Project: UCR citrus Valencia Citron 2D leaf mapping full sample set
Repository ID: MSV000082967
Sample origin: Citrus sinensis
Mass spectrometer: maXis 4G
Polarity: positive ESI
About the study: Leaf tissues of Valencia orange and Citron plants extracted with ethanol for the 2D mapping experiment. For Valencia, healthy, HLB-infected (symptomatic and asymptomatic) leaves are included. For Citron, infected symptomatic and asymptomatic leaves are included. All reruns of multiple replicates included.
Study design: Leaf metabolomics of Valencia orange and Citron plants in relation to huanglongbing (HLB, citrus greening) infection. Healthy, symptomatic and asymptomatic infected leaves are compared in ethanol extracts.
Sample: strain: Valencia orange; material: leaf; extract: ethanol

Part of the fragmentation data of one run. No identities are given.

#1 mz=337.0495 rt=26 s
337.0526 (100), 304.8253 (9), 231.0449 (8), 207.0717 (15), 205.0214 (10), 198.9204 (9), 164.0545 (10), 163.0562 (9), 156.9752 (14), 128.9872 (10)

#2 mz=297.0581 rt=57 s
295.1912 (9), 264.9510 (12), 258.0046 (15), 231.0277 (10), 227.9587 (9), 226.8683 (12), 195.0870 (10), 120.0364 (10), 106.0439 (10), 105.0308 (100)

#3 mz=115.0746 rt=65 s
115.0729 (100), 98.1262 (4), 97.0654 (39), 90.9503 (16)

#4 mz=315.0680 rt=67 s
251.0877 (7), 145.9549 (15), 123.0429 (13), 106.9182 (5), 106.0353 (10), 105.0328 (100), 101.0199 (11)

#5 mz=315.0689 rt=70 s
315.0702 (6), 313.0945 (8), 281.1743 (8), 259.0468 (11), 129.0207 (9), 123.0418 (11), 117.0362 (8), 106.0352 (17), 105.0313 (100), 101.0241 (14)

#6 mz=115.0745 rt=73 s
115.0731 (100), 107.5170 (6), 104.4921 (7), 97.0631 (37), 75.5018 (6)

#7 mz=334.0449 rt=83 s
297.0616 (30), 248.9881 (14), 195.0080 (13), 179.0016 (16), 149.0882 (12), 149.0609 (18), 123.0479 (13), 106.0361 (29), 105.0328 (100), 77.0374 (17)

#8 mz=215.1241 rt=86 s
215.1266 (100), 212.9497 (11), 204.0353 (15), 194.0713 (11)

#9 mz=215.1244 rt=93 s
215.1249 (100), 213.1073 (3), 213.0480 (3), 177.0628 (4), 175.0249 (4), 132.9798 (2), 131.0777 (2), 128.0654 (4), 121.0972 (3)

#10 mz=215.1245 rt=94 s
215.1242 (100), 213.1067 (3), 200.1257 (4), 181.0436 (4), 173.9836 (5), 170.9948 (4), 98.9409 (3)

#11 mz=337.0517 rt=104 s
337.0517 (100), 299.1981 (6), 271.1167 (8), 263.0298 (6), 242.1344 (19), 242.0309 (6), 163.1098 (12), 137.0368 (11), 127.0369 (9), 119.0438 (13)

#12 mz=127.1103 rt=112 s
127.1110 (88), 111.0084 (5), 109.1000 (100), 109.0307 (11), 97.0678 (11), 84.9611 (12)

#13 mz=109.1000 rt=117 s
109.1014 (100), 96.0081 (16), 87.0053 (13), 81.0693 (7)

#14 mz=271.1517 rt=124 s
271.1516 (100), 243.2254 (12), 207.0356 (10), 177.1206 (10)

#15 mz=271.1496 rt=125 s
271.1530 (100), 269.1715 (5), 264.9171 (6), 249.1153 (9), 245.0656 (6), 183.0686 (8), 171.0838 (9), 167.0883 (6), 153.0894 (10), 127.9561 (3)

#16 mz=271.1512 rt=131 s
271.1516 (100), 269.1359 (5), 265.0935 (5), 252.1724 (6), 247.0850 (27), 183.0624 (5), 177.0351 (4), 150.9836 (7), 112.9908 (5), 105.0327 (6)

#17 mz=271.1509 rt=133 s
271.1473 (100), 247.0851 (29), 235.1356 (8), 229.0773 (14), 229.0408 (10), 219.0840 (7), 219.0504 (10), 175.0279 (8), 135.1105 (8), 109.0982 (7)

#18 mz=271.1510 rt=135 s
271.1508 (100), 265.0915 (8), 247.0840 (21), 233.0537 (6), 230.8841 (5), 213.0085 (8), 211.0615 (4), 173.0421 (5), 166.0626 (4), 127.0995 (4)

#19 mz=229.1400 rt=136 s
229.1410 (100), 213.1499 (7), 201.0198 (5), 173.0490 (9), 168.1061 (10), 165.0625 (8), 155.1083 (6), 112.0474 (9), 86.0298 (6), 84.9563 (9)

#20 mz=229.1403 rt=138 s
229.1402 (100), 224.9548 (4), 203.1169 (5), 181.9488 (12), 163.9377 (5), 154.0143 (8), 151.0725 (4), 108.0791 (5), 102.9676 (3), 88.9674 (5)

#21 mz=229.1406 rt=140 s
229.1405 (100), 213.1201 (3), 204.9684 (10), 181.9543 (12), 145.9268 (5), 145.0189 (4), 127.0487 (6), 109.0288 (7), 95.0843 (5)

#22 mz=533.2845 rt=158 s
533.2816 (100), 303.0941 (7), 206.0646 (5), 205.1303 (10), 187.1083 (6), 177.0569 (12), 160.0739 (9), 151.0378 (5), 149.0914 (6), 147.0418 (6)

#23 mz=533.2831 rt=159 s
533.2891 (100), 489.2292 (12), 303.0794 (21), 297.1877 (10), 229.0712 (14), 212.1046 (11), 205.1320 (10), 149.0954 (17), 146.0297 (9), 121.0641 (10)

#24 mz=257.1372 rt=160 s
257.1343 (100), 238.0664 (5), 193.0373 (11), 192.0510 (7), 183.9155 (9), 165.0898 (11)

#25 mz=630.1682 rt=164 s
630.1718 (23), 476.1132 (31), 465.1498 (19), 449.1454 (21), 331.1022 (21), 331.0647 (12), 304.0911 (28), 303.0847 (100), 301.0689 (11), 153.0203 (18)

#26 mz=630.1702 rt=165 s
476.1179 (30), 395.0612 (14), 377.0548 (12), 331.1034 (29), 304.0971 (13), 303.0849 (100), 301.0791 (17), 195.0244 (13), 177.0527 (31), 153.0151 (14)

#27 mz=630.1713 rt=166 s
630.1693 (14), 476.1170 (44), 465.1404 (23), 449.1465 (14), 377.0520 (17), 304.0856 (13), 303.0854 (100), 177.0541 (13), 153.0177 (23), 85.0262 (15)

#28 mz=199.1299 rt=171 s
199.1310 (100), 177.9763 (7), 169.0833 (6), 157.9751 (8), 98.9754 (6)

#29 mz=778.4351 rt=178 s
778.4348 (100), 761.3923 (4), 750.4436 (6), 734.4433 (4), 578.2935 (4), 334.1924 (11), 309.1859 (4), 251.1461 (4), 244.1097 (5), 237.1290 (5)

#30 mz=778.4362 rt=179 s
778.4349 (100), 750.4393 (10), 733.4136 (10), 662.3768 (7), 648.3359 (9), 542.1702 (9), 511.1245 (7), 395.0252 (9), 391.2087 (8), 177.0512 (10)

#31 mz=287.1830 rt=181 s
287.1862 (100), 285.1538 (6), 243.0159 (6), 237.0897 (6), 223.1006 (4), 220.0598 (5), 186.9764 (6), 145.0346 (4), 117.0550 (6), 115.0613 (5)

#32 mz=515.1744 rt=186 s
513.1045 (74), 393.0982 (48), 375.0916 (100), 337.0484 (27), 273.0568 (41), 229.0667 (41), 213.0399 (50), 127.0390 (95), 109.0295 (28), 85.0260 (48)

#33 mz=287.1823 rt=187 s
287.1826 (100), 273.1552 (4), 211.0251 (4), 179.1450 (4), 178.0553 (4), 177.0546 (6), 151.0908 (4), 151.0203 (4), 149.0604 (7), 105.0336 (4)

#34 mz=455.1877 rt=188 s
455.1815 (46), 369.1537 (100), 332.0548 (8), 269.1145 (10), 241.0713 (8), 219.1100 (7), 188.0987 (12), 152.1105 (8), 135.0683 (8), 105.0349 (11)

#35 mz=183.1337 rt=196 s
183.1337 (100), 172.0904 (9), 164.0633 (6), 159.9691 (27), 147.1122 (7), 141.9610 (9), 128.9618 (8), 125.0936 (9), 120.9945 (10), 113.9620 (6)

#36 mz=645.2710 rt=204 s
645.2721 (100), 483.2163 (15), 458.1341 (13), 406.1253 (15), 306.0354 (13), 283.1972 (15), 262.0439 (12), 250.0952 (17), 249.0580 (14), 117.0285 (15)

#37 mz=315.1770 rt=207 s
315.1758 (100), 313.1613 (12), 302.1444 (5), 251.0338 (6), 206.0899 (5), 178.9172 (5), 177.0499 (10), 150.0623 (5), 105.0318 (26), 98.9783 (4)

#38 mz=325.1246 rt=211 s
325.1256 (100), 323.1433 (15), 308.0709 (17), 298.0663 (16), 265.1299 (16), 202.0267 (18), 180.0565 (18), 149.0607 (15), 143.1000 (15), 117.0321 (23)

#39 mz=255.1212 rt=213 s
255.1181 (100), 228.0925 (10), 203.1154 (14), 202.1103 (14), 199.1164 (11), 195.1369 (15), 187.0801 (12), 178.1748 (11), 174.9644 (10), 79.0523 (11)

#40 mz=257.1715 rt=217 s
257.1705 (100), 197.0329 (11), 181.0390 (5), 165.0879 (8), 163.0423 (7), 155.0536 (6), 89.0372 (10)

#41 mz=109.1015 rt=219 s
109.1003 (100), 105.0144 (8), 77.9950 (8)

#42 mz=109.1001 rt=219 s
109.0996 (100), 90.9461 (4), 81.0701 (12)

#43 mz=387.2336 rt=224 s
387.2351 (100), 385.2288 (2), 377.0680 (2), 284.0333 (2), 250.0949 (2), 207.0791 (2), 207.0621 (2), 178.0907 (2), 139.1222 (2), 100.0873 (2)

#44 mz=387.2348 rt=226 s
387.2335 (100), 376.0840 (4), 368.1125 (3), 269.1746 (2), 251.1287 (2), 237.8563 (2), 189.1085 (3), 184.9759 (2), 163.1529 (3)

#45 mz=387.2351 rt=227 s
387.2343 (100), 385.2128 (5), 367.2563 (7), 316.0644 (5), 282.2249 (4), 203.9747 (5), 202.0948 (4), 156.9644 (5), 149.0582 (4), 109.1087 (4)

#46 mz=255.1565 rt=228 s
255.1579 (100), 180.0872 (4), 153.0220 (7), 109.0635 (6)

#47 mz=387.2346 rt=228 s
364.1343 (100), 342.9204 (54), 288.0395 (76), 262.9645 (68), 231.1206 (65), 210.0809 (70), 206.8818 (62), 181.0848 (51), 180.8631 (54), 107.0859 (49)

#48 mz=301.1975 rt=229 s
301.1972 (100), 298.9090 (4), 263.0956 (5), 258.1880 (5), 241.0347 (6), 178.0495 (6), 176.9713 (4), 167.1173 (5), 153.0422 (6), 81.0679 (13)

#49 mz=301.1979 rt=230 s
301.1969 (100), 286.1108 (11), 256.0439 (6), 227.1032 (12), 207.1055 (8), 206.1232 (6), 202.1009 (6), 177.0075 (6), 133.1008 (6), 81.0694 (6)

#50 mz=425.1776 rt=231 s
425.1786 (100), 423.2310 (15), 422.2139 (11), 289.0536 (37), 266.0921 (12), 224.0704 (9), 213.1401 (9), 166.1561 (12), 136.9302 (9), 131.0635 (14)

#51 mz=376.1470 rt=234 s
376.1475 (100), 358.1591 (4), 347.6981 (5), 336.1285 (5), 238.0833 (4), 189.0118 (5), 180.0681 (4), 163.0568 (4), 131.0617 (7), 130.0637 (28)

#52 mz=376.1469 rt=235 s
376.1464 (100), 327.1331 (5), 325.1440 (6), 322.9989 (7), 293.1269 (6), 292.1018 (5), 217.0515 (6), 170.0641 (8), 170.0117 (5), 130.0642 (12)

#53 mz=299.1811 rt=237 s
299.1837 (100), 286.0384 (22), 280.0503 (10), 269.1407 (9), 263.1808 (9), 215.9760 (8), 209.8794 (9), 161.1324 (13), 139.0049 (12), 116.9885 (16)

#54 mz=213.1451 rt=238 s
213.1422 (100), 195.1177 (11), 172.0203 (5), 149.1369 (9), 109.0316 (7)

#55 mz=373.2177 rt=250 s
373.2170 (100), 371.2390 (16), 299.9281 (7), 277.0422 (6), 229.0847 (4), 225.0801 (4), 203.0573 (6), 203.0209 (8), 179.0001 (5), 85.0611 (6)

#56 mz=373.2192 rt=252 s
373.2196 (100), 345.9684 (9), 325.1172 (9), 295.1162 (7), 292.0800 (8), 271.0635 (10), 226.0477 (7), 149.0592 (9), 130.9301 (8), 87.0342 (7)

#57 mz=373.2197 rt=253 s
373.2162 (100), 333.1181 (23), 325.1274 (27), 313.1951 (13), 262.0508 (11), 252.0966 (8), 231.0870 (10), 228.0547 (8), 201.0027 (8), 127.0398 (11)

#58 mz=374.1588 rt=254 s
374.1609 (62), 365.1533 (36), 325.1170 (100), 314.2136 (49), 293.1316 (58), 284.8680 (30), 265.1385 (47), 237.0887 (69), 201.0184 (28), 99.0120 (35)

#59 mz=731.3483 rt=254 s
731.3447 (100), 624.7755 (6), 599.5697 (7), 541.3250 (10), 483.2367 (7), 293.1236 (7), 206.0656 (7), 197.0535 (6), 117.0024 (7), 106.0761 (6)

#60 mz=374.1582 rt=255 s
365.1560 (64), 349.1726 (61), 325.1229 (100), 293.1337 (66), 281.9694 (61), 255.1612 (52), 224.0887 (50), 151.0336 (68), 147.1193 (45), 142.9962 (55)

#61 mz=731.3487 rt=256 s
731.3441 (100), 552.6855 (10), 401.1772 (15), 374.1485 (15), 309.9751 (10), 283.8479 (12), 269.1584 (10), 249.1342 (10), 245.1356 (12), 244.1116 (9)

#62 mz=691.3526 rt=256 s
491.2852 (17), 414.2149 (17), 349.2302 (37), 275.1989 (37), 269.1794 (100), 199.1086 (14), 197.1406 (13), 195.1318 (16), 173.1338 (14), 149.0559 (16)

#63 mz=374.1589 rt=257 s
374.1613 (100), 337.1169 (9), 333.1171 (39), 325.1212 (60), 318.1176 (23), 293.1372 (15), 287.1208 (9), 252.0953 (9), 244.0989 (35), 237.0913 (25)

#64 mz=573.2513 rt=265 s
573.2534 (100), 571.3021 (10), 485.2182 (8), 445.1650 (7), 374.1562 (10), 343.1503 (8), 316.8686 (9), 275.8834 (9), 259.1075 (10), 154.0175 (7)

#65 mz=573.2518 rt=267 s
573.2479 (100), 566.5771 (9), 532.1536 (9), 365.9462 (10), 365.0656 (8), 343.1337 (10), 286.9989 (9), 259.0891 (13), 183.0779 (10), 166.1805 (9)

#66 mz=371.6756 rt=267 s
371.6761 (100), 362.6713 (5), 358.1049 (5), 357.0995 (6), 349.6653 (14), 344.0840 (7), 343.0811 (51), 341.1572 (8), 340.6579 (14), 315.0877 (7)

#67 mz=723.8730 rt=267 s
723.8763 (25), 705.4055 (26), 704.3988 (57), 698.3868 (31), 683.3541 (20), 682.3542 (50), 638.3276 (30), 372.1813 (20), 371.6760 (100), 349.6661 (19)

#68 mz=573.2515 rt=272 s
573.2471 (100), 475.1530 (10), 450.5119 (8), 413.2683 (9), 303.1944 (11), 303.0420 (11), 253.0903 (9), 175.1305 (7), 99.0480 (11), 85.0286 (9)

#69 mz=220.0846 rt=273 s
220.0840 (100), 213.0791 (16), 206.0657 (16), 188.1015 (14), 188.0675 (14), 170.0923 (18), 147.0463 (19), 141.0880 (24), 131.0307 (12), 109.0664 (15)

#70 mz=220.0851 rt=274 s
220.0858 (100), 208.0663 (25), 197.0642 (13), 171.0913 (14), 170.0863 (23), 155.0655 (19), 147.0490 (14), 142.0930 (26), 141.0900 (26), 141.0680 (14)

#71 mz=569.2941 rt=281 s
569.2924 (100), 531.6456 (11), 527.9525 (17), 465.1150 (10), 424.1357 (8), 398.1351 (8), 391.0977 (9), 265.1194 (11), 132.1088 (11), 121.0992 (10)

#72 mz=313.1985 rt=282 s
313.1974 (100), 311.1807 (10), 299.0658 (5), 271.1519 (4), 261.1114 (4), 254.0640 (6), 226.0626 (6), 217.1102 (5), 182.1116 (5), 149.0594 (9)

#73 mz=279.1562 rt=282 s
279.1576 (100), 263.1635 (6), 239.9929 (5), 185.0460 (8), 183.9122 (9)

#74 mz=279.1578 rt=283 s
279.1576 (100), 273.2268 (5), 261.1701 (6), 243.1421 (5), 242.0297 (6), 220.0926 (7), 187.0747 (6), 140.0388 (5), 136.0575 (6), 135.0977 (5)

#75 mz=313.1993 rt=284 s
313.2016 (51), 300.0661 (39), 299.0523 (11), 293.7090 (11), 285.0346 (12), 282.0522 (28), 255.0615 (11), 254.0556 (100), 226.0631 (16), 163.0431 (11)

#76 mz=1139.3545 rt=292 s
769.2335 (1), 768.2374 (9), 767.2336 (14), 397.1123 (3), 396.1150 (22), 395.1110 (100), 395.0385 (1), 380.0873 (5), 366.0650 (1), 365.0645 (6)

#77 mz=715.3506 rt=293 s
715.3512 (100), 676.2259 (6), 603.3092 (6), 553.2914 (19), 438.1279 (7), 421.1310 (20), 410.0876 (6), 367.0984 (6), 351.2504 (6), 345.0835 (7)

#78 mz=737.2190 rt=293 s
671.5964 (4), 396.1108 (12), 395.1086 (100), 366.0983 (12), 365.2543 (4), 365.1019 (39), 365.0605 (10), 350.0687 (4), 345.0960 (4), 256.8286 (5)

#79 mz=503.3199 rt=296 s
503.3197 (100), 501.3041 (32), 492.1462 (6), 382.1052 (9), 332.2162 (6), 332.1654 (5), 303.8907 (7), 277.1797 (6), 175.1397 (5), 169.1236 (7)

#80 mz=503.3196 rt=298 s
503.3202 (100), 501.3033 (6), 491.2955 (2), 487.1899 (2), 483.3509 (2), 368.2502 (2), 367.0556 (1), 364.2103 (2), 292.0963 (2), 234.1697 (1)

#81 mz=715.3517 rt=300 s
715.3529 (100), 712.3437 (6), 554.3030 (6), 553.3043 (17), 521.1814 (6), 493.1567 (7), 352.7618 (6), 347.0921 (6), 324.1364 (6), 178.0543 (7)

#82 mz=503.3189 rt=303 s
503.3242 (100), 501.1119 (9), 360.6823 (13), 307.1830 (12), 307.1273 (11), 263.0943 (9), 229.1518 (10), 170.0903 (12), 159.0667 (11), 155.0469 (10)

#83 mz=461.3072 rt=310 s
461.3071 (100), 459.3028 (16), 392.9073 (4), 366.1624 (4), 356.0381 (4), 309.2119 (5), 298.0113 (5), 267.0525 (5), 228.1278 (4), 223.0206 (5)

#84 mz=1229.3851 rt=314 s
829.2532 (2), 828.2623 (5), 827.2500 (14), 427.1221 (3), 426.1233 (22), 425.1199 (100), 411.1023 (1), 410.0989 (6), 396.0778 (3), 395.0751 (19)

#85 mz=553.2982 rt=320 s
553.2945 (100), 387.1229 (9), 317.8626 (13), 306.9613 (9), 285.1395 (13), 241.0941 (15), 239.0223 (10), 213.9740 (10), 212.9121 (9), 80.9497 (9)

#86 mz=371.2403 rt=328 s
371.2398 (100), 369.2259 (9), 369.1391 (3), 352.2737 (3), 343.1085 (3), 298.0240 (3), 285.0985 (3), 275.0724 (4), 250.1563 (3), 202.1082 (3)

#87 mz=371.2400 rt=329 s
371.2383 (100), 369.2210 (8), 331.8960 (3), 267.0903 (5), 257.0337 (3), 199.1327 (4), 190.9554 (3), 151.0760 (3), 136.9357 (4), 119.0833 (3)

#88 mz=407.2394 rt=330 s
407.2381 (100), 359.2169 (9), 354.0877 (11), 330.0666 (8), 285.1047 (10), 275.1638 (13), 252.0235 (11), 184.9912 (8), 177.0173 (9), 115.0759 (8)

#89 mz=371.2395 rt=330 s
371.2424 (100), 369.4234 (6), 369.2210 (7), 347.1288 (4), 323.0539 (5), 303.3063 (5), 285.0358 (5), 273.1088 (5), 238.0003 (4), 164.9253 (4)

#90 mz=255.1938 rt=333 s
255.1938 (100), 253.0199 (15), 239.1796 (14), 207.8800 (12), 197.0033 (12), 190.0981 (17), 181.0757 (12), 166.0699 (19), 147.1168 (12), 81.0700 (14)

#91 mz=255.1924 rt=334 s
255.1898 (100), 236.9828 (10), 224.9717 (13), 205.0401 (7), 177.0522 (15), 121.1017 (5)

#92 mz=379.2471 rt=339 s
379.2437 (100), 359.0426 (7), 342.9733 (13), 315.0936 (7), 298.2230 (13), 177.0498 (6), 154.0181 (7), 146.9675 (6), 138.9395 (9), 102.0645 (9)

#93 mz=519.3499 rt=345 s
519.3482 (100), 517.3293 (8), 395.4815 (6), 323.1421 (5), 245.9526 (7), 235.1854 (6), 215.1228 (5), 190.1496 (5), 149.0960 (5), 110.0646 (5)

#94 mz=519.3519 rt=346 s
519.3513 (100), 517.3460 (17), 507.4966 (20), 498.4996 (11), 403.1865 (9), 335.8449 (10), 277.9961 (8), 216.0874 (10), 161.0966 (8), 94.9927 (10)

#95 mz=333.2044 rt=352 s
333.2032 (100), 331.2133 (5), 329.9170 (4), 301.0449 (6), 277.1749 (7), 255.1915 (9), 206.9521 (12), 203.0657 (7), 123.0831 (6)

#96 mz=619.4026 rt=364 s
619.4061 (100), 617.3783 (14), 563.6113 (3), 503.1281 (4), 445.3278 (4), 424.0134 (4), 394.0289 (4), 351.9783 (3), 298.2752 (3), 206.9397 (3)

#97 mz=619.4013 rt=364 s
619.4019 (100), 617.3876 (4), 498.2224 (3), 471.4971 (3), 428.4061 (4), 395.1126 (2), 313.0009 (3), 292.2192 (2), 259.1856 (3), 127.1027 (3)

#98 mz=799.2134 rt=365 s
797.4155 (22), 566.9493 (11), 475.0525 (15), 412.1113 (22), 411.1026 (100), 407.2320 (12), 378.0819 (12), 238.1080 (13), 147.1145 (12), 127.0733 (12)

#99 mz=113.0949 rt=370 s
113.0953 (100), 95.0839 (13), 90.9483 (13)

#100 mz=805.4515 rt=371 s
701.3260 (3), 439.1754 (3), 438.1986 (42), 437.1925 (100), 401.0379 (3), 392.2621 (4), 391.2428 (14), 345.0878 (3), 226.2537 (2), 135.0791 (3)
